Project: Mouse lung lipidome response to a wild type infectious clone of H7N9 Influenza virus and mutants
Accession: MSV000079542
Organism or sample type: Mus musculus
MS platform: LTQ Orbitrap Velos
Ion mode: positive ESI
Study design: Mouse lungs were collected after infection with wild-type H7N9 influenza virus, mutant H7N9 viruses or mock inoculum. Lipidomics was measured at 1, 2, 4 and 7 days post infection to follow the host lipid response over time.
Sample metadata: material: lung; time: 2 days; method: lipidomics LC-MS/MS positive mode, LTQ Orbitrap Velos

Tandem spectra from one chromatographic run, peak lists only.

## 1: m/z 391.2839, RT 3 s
# Very strong [> 50 %]
148.977, 279.114
# Strong [15–50 %]
113.074, 167.022, 261.108
# Medium [4–15 %]
71.088

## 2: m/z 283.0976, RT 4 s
# Very strong [> 50 %]
265.220
# Strong [15–50 %]
247.196, 256.143
# Medium [4–15 %]
125.155, 163.075, 177.225, 181.206, 185.130, 199.087, 223.164, 225.144, 237.221, 238.177, 239.154, 241.168, 241.983, 254.154, 255.215
# Weak [≤ 4 %]
155.146, 167.171, 213.177, 267.039

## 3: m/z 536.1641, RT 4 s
# Very strong [> 50 %]
149.045, 281.051, 299.062
# Strong [15–50 %]
344.976, 415.037
# Medium [4–15 %]
147.066, 167.055, 221.084, 223.064, 225.043, 239.095, 326.966, 341.018, 359.028

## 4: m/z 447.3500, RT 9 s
# Very strong [> 50 %]
141.036, 289.052, 431.129
# Strong [15–50 %]
85.073, 307.197, 384.300, 429.188
# Medium [4–15 %]
99.064, 149.033, 293.235, 343.164, 366.348, 385.275, 402.238, 403.304, 404.955, 405.906, 420.175, 430.257, 432.136
# Weak [≤ 4 %]
376.030, 393.244

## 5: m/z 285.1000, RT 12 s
# Very strong [> 50 %]
285.096
# Strong [15–50 %]
241.096
# Medium [4–15 %]
193.022
# Weak [≤ 4 %]
175.010, 175.029, 191.024, 200.069, 203.018, 222.968, 242.071, 244.087, 256.099

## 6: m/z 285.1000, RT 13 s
# Very strong [> 50 %]
241.036
# Strong [15–50 %]
240.103, 256.027
# Medium [4–15 %]
225.078, 229.022, 242.048, 243.068, 244.026, 253.123, 267.114, 268.115
# Weak [≤ 4 %]
239.208, 258.098

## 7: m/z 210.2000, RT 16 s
# Very strong [> 50 %]
139.065, 165.079, 167.055
# Strong [15–50 %]
150.103, 153.167, 166.152, 192.088, 193.131
# Medium [4–15 %]
109.051, 111.114, 123.038, 124.055, 137.136, 140.012, 151.091, 152.160, 164.122, 168.099
# Weak [≤ 4 %]
108.055, 110.073, 125.068, 182.806

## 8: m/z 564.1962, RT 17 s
# Very strong [> 50 %]
504.320, 520.001, 546.401, 547.414
# Strong [15–50 %]
138.940, 313.312, 461.021, 475.202, 479.025, 486.753, 488.719, 490.875, 493.281, 501.306, 502.256, 506.333, 507.400, 518.249, 521.043, 529.410, 537.146, 542.987

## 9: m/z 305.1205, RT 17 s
# Very strong [> 50 %]
234.090
# Strong [15–50 %]
219.079, 234.039, 234.061, 261.105, 281.954
# Medium [4–15 %]
128.954, 149.013, 166.016, 175.029, 191.047, 202.014, 220.088, 232.047, 233.059, 234.196, 245.113, 262.231, 276.144, 291.950
# Weak [≤ 4 %]
176.012, 217.064

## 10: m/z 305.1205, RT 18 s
# Very strong [> 50 %]
219.039, 234.095, 262.196
# Strong [15–50 %]
245.167, 260.209, 261.131, 287.147, 288.174
# Medium [4–15 %]
137.060, 151.077, 191.128, 207.133, 219.957, 221.079, 222.231, 233.196, 241.973, 246.888, 259.320, 263.159, 276.067, 286.293

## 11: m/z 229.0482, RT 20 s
# Very strong [> 50 %]
212.017
# Strong [15–50 %]
185.067, 188.034
# Medium [4–15 %]
168.948, 172.017, 186.131
# Weak [≤ 4 %]
157.096

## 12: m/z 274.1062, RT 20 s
# Very strong [> 50 %]
203.032
# Strong [15–50 %]
274.106
# Medium [4–15 %]
201.017, 214.085, 231.064
# Weak [≤ 4 %]
214.066, 230.103

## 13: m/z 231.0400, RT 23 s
# Very strong [> 50 %]
186.980, 214.052
# Strong [15–50 %]
171.047, 174.028, 189.986
# Medium [4–15 %]
158.883, 173.003, 188.057, 188.973, 204.219, 213.115
# Weak [≤ 4 %]
199.168, 203.209, 214.852

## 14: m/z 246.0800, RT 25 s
# Very strong [> 50 %]
203.032
# Medium [4–15 %]
158.022, 186.053, 201.017

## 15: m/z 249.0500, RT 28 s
# Very strong [> 50 %]
205.028
# Strong [15–50 %]
203.012
# Medium [4–15 %]
159.022, 187.018, 189.033, 206.013, 206.029, 207.064
# Weak [≤ 4 %]
161.002, 173.013

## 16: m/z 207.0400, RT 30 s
# Very strong [> 50 %]
165.961
# Strong [15–50 %]
146.983
# Medium [4–15 %]
135.022, 145.065, 162.979, 164.192, 165.040, 171.062, 178.856, 189.236, 190.113
# Weak [≤ 4 %]
161.978

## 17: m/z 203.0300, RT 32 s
# Very strong [> 50 %]
162.006, 203.033
# Strong [15–50 %]
143.999, 159.023, 159.043, 159.990, 161.002, 161.968, 180.017, 201.017
# Medium [4–15 %]
119.996, 133.975, 142.159, 143.012, 144.019, 157.027, 159.007, 161.022, 171.018, 175.989, 179.978, 187.029

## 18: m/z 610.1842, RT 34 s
# Very strong [> 50 %]
355.070
# Strong [15–50 %]
149.045, 221.084, 285.010, 299.062
# Medium [4–15 %]
239.095, 281.051, 344.976, 400.984, 415.037, 418.996
# Weak [≤ 4 %]
266.998

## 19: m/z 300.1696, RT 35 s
# Very strong [> 50 %]
298.106
# Strong [15–50 %]
212.069, 229.048, 240.101, 266.091
# Medium [4–15 %]
98.097, 169.027, 182.165, 201.017, 228.088, 229.096, 238.084, 256.120, 268.087
# Weak [≤ 4 %]
99.104, 271.130, 276.804, 294.814

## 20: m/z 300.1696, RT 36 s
# Very strong [> 50 %]
229.038
# Strong [15–50 %]
257.134, 298.090
# Medium [4–15 %]
240.028, 255.202, 258.898, 283.176
# Weak [≤ 4 %]
229.823, 271.078

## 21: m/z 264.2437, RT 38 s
# Very strong [> 50 %]
193.123
# Strong [15–50 %]
191.197, 246.038, 247.110
# Medium [4–15 %]
148.967, 178.198, 192.185, 194.051, 204.170, 219.229, 220.035, 221.009, 222.184, 224.108, 231.283, 235.119, 236.180, 248.986
# Weak [≤ 4 %]
152.064, 165.158, 168.060, 234.072

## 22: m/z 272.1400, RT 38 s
# Very strong [> 50 %]
212.069
# Strong [15–50 %]
98.975, 228.088, 229.096
# Medium [4–15 %]
158.022, 184.038, 185.047, 186.053, 197.044, 203.033, 229.048, 270.075, 272.139
# Weak [≤ 4 %]
169.027, 201.015, 227.032

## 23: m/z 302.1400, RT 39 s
# Very strong [> 50 %]
231.064, 300.101, 302.138
# Medium [4–15 %]
214.065, 229.048, 231.089, 242.098, 268.086
# Weak [≤ 4 %]
203.012, 278.799, 296.811

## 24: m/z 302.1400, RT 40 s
# Very strong [> 50 %]
231.012
# Medium [4–15 %]
242.001, 257.009, 257.957, 259.065, 260.976, 284.012, 285.237, 300.073
# Weak [≤ 4 %]
240.924, 259.855, 267.182

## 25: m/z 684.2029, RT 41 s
# Very strong [> 50 %]
341.018, 355.070, 359.028
# Strong [15–50 %]
149.045, 221.084, 225.043, 239.094, 285.010, 429.089
# Medium [4–15 %]
167.055, 223.063, 281.051, 299.061, 400.986, 418.995
# Weak [≤ 4 %]
266.998, 475.005

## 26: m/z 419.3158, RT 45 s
# Very strong [> 50 %]
275.052
# Strong [15–50 %]
127.138, 293.176, 374.684, 377.879
# Medium [4–15 %]
148.981, 265.230, 356.264, 358.983, 360.045, 377.063, 401.099, 401.994
# Weak [≤ 4 %]
198.062, 231.158, 357.039, 403.045

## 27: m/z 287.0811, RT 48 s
# Very strong [> 50 %]
177.068
# Strong [15–50 %]
205.048, 287.081
# Medium [4–15 %]
97.005, 225.014, 227.030

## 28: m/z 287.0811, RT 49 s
# Very strong [> 50 %]
177.000, 204.997, 226.956
# Strong [15–50 %]
269.098
# Medium [4–15 %]
227.925, 229.237, 242.946, 244.093, 245.034, 270.195
# Weak [≤ 4 %]
224.933

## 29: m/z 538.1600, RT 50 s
# Very strong [> 50 %]
149.045, 281.051, 283.048, 299.062, 301.059, 417.035
# Strong [15–50 %]
151.042, 167.055, 221.084, 282.052, 300.062, 346.974, 361.026
# Medium [4–15 %]
150.044, 223.065, 225.058, 343.015, 344.978, 345.979, 360.024, 415.031, 416.037

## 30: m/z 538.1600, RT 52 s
# Very strong [> 50 %]
521.083
# Strong [15–50 %]
505.127
# Medium [4–15 %]
281.095, 282.046, 283.008, 521.852

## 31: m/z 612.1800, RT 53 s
# Very strong [> 50 %]
357.068
# Strong [15–50 %]
149.045, 221.084, 239.095, 285.009, 287.007, 299.062, 355.070, 356.070
# Medium [4–15 %]
222.085, 223.079, 241.092, 281.050, 282.049, 283.048, 286.010, 300.064, 301.059, 346.974, 402.983, 417.036, 420.993

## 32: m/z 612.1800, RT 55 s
# Very strong [> 50 %]
355.060, 357.118
# Strong [15–50 %]
356.058
# Medium [4–15 %]
281.064, 373.174, 551.928, 579.293, 595.221
# Weak [≤ 4 %]
371.222

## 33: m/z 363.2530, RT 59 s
# Very strong [> 50 %]
246.951
# Strong [15–50 %]
99.075, 148.915, 204.952, 265.146, 318.743, 345.174
# Medium [4–15 %]
247.724, 279.147, 302.997, 303.934, 321.789, 322.724, 327.109, 346.247
# Weak [≤ 4 %]
261.007, 301.119, 307.327, 319.963

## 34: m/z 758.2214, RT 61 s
# Very strong [> 50 %]
149.045, 281.051, 299.061, 359.028
# Strong [15–50 %]
221.084, 225.043, 239.094, 341.018, 344.977, 355.070, 415.036, 429.088
# Medium [4–15 %]
167.056, 244.721, 285.008, 517.541, 577.554, 579.824, 633.660

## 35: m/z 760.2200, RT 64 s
# Very strong [> 50 %]
280.991, 283.020, 431.125, 505.183
# Strong [15–50 %]
281.995, 355.156, 429.151, 430.138, 503.109, 504.108, 575.659, 743.003
# Medium [4–15 %]
301.049, 341.004, 342.113, 343.006, 356.982, 371.035, 417.061, 593.432, 673.400, 743.661

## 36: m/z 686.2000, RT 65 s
# Very strong [> 50 %]
429.193, 431.173
# Strong [15–50 %]
341.067, 355.057, 430.095
# Medium [4–15 %]
221.106, 342.967, 356.106, 357.060, 371.125, 447.211, 668.516
# Weak [≤ 4 %]
431.981, 645.745, 669.435

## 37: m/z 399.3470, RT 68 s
# Very strong [> 50 %]
255.133
# Strong [15–50 %]
273.199, 299.182
# Medium [4–15 %]
111.006, 128.991, 256.033, 381.232, 382.032
# Weak [≤ 4 %]
339.202

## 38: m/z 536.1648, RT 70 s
# Very strong [> 50 %]
149.045, 281.051, 299.062
# Strong [15–50 %]
344.976, 415.036
# Medium [4–15 %]
147.065, 167.055, 221.084, 223.063, 225.043, 239.094, 326.966, 341.017, 359.028
# Weak [≤ 4 %]
355.068

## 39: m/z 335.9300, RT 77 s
# Very strong [> 50 %]
294.868
# Strong [15–50 %]
318.357
# Medium [4–15 %]
273.004, 276.097, 276.917, 291.205, 292.078
# Weak [≤ 4 %]
308.088

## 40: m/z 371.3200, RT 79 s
# Very strong [> 50 %]
259.087
# Strong [15–50 %]
129.014, 146.977, 241.060, 355.022
# Medium [4–15 %]
283.082, 327.157, 329.062, 330.028, 330.788, 353.123
# Weak [≤ 4 %]
111.040, 194.987, 239.926, 311.008, 354.289, 356.019

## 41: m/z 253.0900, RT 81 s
# Very strong [> 50 %]
235.133
# Strong [15–50 %]
209.030, 211.155, 217.159
# Medium [4–15 %]
152.969, 175.008, 177.106, 179.132, 193.081, 195.082, 207.161
# Weak [≤ 4 %]
95.116, 169.217, 171.106, 207.948, 211.866, 225.206

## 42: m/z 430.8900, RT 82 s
# Very strong [> 50 %]
320.899
# Strong [15–50 %]
318.993, 342.084, 342.985, 389.882
# Medium [4–15 %]
209.006, 211.036, 321.893, 341.065, 367.286, 385.286, 386.461, 412.322
# Weak [≤ 4 %]
368.122

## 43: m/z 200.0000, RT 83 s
# Very strong [> 50 %]
158.013, 158.984
# Medium [4–15 %]
140.015, 182.199, 183.153

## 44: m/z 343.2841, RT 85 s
# Very strong [> 50 %]
231.118, 243.079, 297.775, 325.190
# Strong [15–50 %]
101.097, 119.083, 240.302, 283.123, 285.885, 301.703, 326.056, 326.944
# Medium [4–15 %]
140.991, 207.154, 213.199, 251.147, 255.133, 271.014, 281.997, 287.192, 312.811, 316.028

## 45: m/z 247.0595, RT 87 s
# Very strong [> 50 %]
203.032
# Strong [15–50 %]
157.027, 201.017, 247.059
# Medium [4–15 %]
159.006, 159.043, 171.017, 185.022, 187.038
# Weak [≤ 4 %]
143.011, 161.022, 204.017, 204.036

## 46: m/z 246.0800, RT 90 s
# Very strong [> 50 %]
203.032
# Medium [4–15 %]
158.022, 186.053, 201.017

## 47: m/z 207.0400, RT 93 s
# Very strong [> 50 %]
165.923, 189.171
# Strong [15–50 %]
117.111, 123.153, 147.040, 149.057, 151.051, 165.051, 189.978
# Medium [4–15 %]
67.096, 119.110, 125.002, 131.132, 164.046, 171.095, 178.073
# Weak [≤ 4 %]
184.039

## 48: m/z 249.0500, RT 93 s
# Very strong [> 50 %]
205.028
# Strong [15–50 %]
159.023, 203.012
# Medium [4–15 %]
145.007, 161.002, 161.038, 163.018, 173.013, 187.018, 189.033, 206.030, 207.064
# Weak [≤ 4 %]
145.027

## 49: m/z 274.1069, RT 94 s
# Very strong [> 50 %]
203.032
# Strong [15–50 %]
98.975, 201.017
# Medium [4–15 %]
214.084, 274.105
# Weak [≤ 4 %]
231.063

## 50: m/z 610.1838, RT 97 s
# Very strong [> 50 %]
355.070
# Strong [15–50 %]
149.045, 221.084, 285.010, 299.062
# Medium [4–15 %]
239.095, 266.999, 281.051, 344.977, 400.984, 415.036, 418.995

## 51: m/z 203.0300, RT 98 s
# Very strong [> 50 %]
162.006, 203.032
# Strong [15–50 %]
142.159, 143.999, 159.023, 159.043, 161.002, 161.968, 180.016, 201.017
# Medium [4–15 %]
119.996, 133.975, 143.011, 143.163, 144.019, 157.027, 159.007, 159.990, 161.022, 171.018, 179.978, 187.029

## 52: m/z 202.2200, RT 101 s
# Very strong [> 50 %]
160.907
# Strong [15–50 %]
142.111, 160.097, 161.932, 184.109, 185.021
# Weak [≤ 4 %]
142.999

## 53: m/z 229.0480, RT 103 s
# Very strong [> 50 %]
156.894, 188.051, 211.156, 212.110
# Strong [15–50 %]
117.129, 147.061, 155.137, 169.087, 183.027, 185.121, 186.043, 201.068
# Medium [4–15 %]
103.091, 131.075, 137.163, 141.083, 159.095, 168.014, 171.103, 175.041, 183.994, 224.029

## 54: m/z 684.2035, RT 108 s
# Very strong [> 50 %]
341.018, 355.070, 359.029
# Strong [15–50 %]
149.045, 221.084, 225.043, 239.095, 285.010, 429.089
# Medium [4–15 %]
167.055, 223.064, 281.051, 299.062, 400.984, 418.993, 475.002
# Weak [≤ 4 %]
266.999, 324.988

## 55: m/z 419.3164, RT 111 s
# Very strong [> 50 %]
127.051, 275.103
# Strong [15–50 %]
293.209
# Medium [4–15 %]
85.081, 148.978, 356.314, 375.349, 377.155, 378.820, 384.131, 401.392, 402.312
# Weak [≤ 4 %]
271.719, 314.203, 361.099, 378.053

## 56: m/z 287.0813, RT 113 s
# Very strong [> 50 %]
177.087
# Strong [15–50 %]
204.950, 226.937, 269.216, 270.251
# Medium [4–15 %]
225.035, 242.060, 242.900
# Weak [≤ 4 %]
187.005, 241.093

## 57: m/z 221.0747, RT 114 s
# Very strong [> 50 %]
161.010, 175.971, 179.963, 203.195
# Strong [15–50 %]
125.034, 161.837, 175.208, 178.963, 193.069
# Medium [4–15 %]
119.031, 121.120, 137.166, 150.135, 160.028, 163.198, 165.128, 188.968, 190.945, 194.020, 204.080

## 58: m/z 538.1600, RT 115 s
# Very strong [> 50 %]
149.045, 281.051, 283.048, 299.062, 301.059, 417.035
# Strong [15–50 %]
151.042, 167.055, 282.052, 300.063, 344.977, 346.975, 361.025, 416.036
# Medium [4–15 %]
150.044, 221.083, 223.076, 225.058, 343.017, 345.978, 359.028, 415.037

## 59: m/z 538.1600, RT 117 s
# Very strong [> 50 %]
521.098
# Strong [15–50 %]
505.037
# Medium [4–15 %]
281.091, 282.041, 283.054, 520.261

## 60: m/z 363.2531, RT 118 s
# Very strong [> 50 %]
247.011
# Strong [15–50 %]
99.114, 148.922, 265.180
# Medium [4–15 %]
205.068, 317.241, 318.106, 319.004, 321.373, 321.984, 345.288, 346.161
# Weak [≤ 4 %]
233.125, 289.181, 303.120

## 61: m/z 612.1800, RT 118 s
# Very strong [> 50 %]
355.070, 357.067
# Strong [15–50 %]
149.044, 221.084, 285.010, 287.006, 356.070, 402.983
# Medium [4–15 %]
151.041, 223.081, 239.094, 241.089, 281.051, 282.052, 283.050, 286.009, 299.061, 300.062, 301.058, 346.977, 417.034, 420.994

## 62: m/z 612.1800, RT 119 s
# Very strong [> 50 %]
355.059, 357.013
# Strong [15–50 %]
356.044
# Medium [4–15 %]
221.105, 223.027, 280.972, 283.100, 371.114, 373.185, 579.164, 594.345, 595.162

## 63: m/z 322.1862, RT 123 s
# Very strong [> 50 %]
277.105
# Strong [15–50 %]
304.194
# Medium [4–15 %]
262.000, 278.083, 280.924, 286.173, 305.254
# Weak [≤ 4 %]
185.187, 202.975
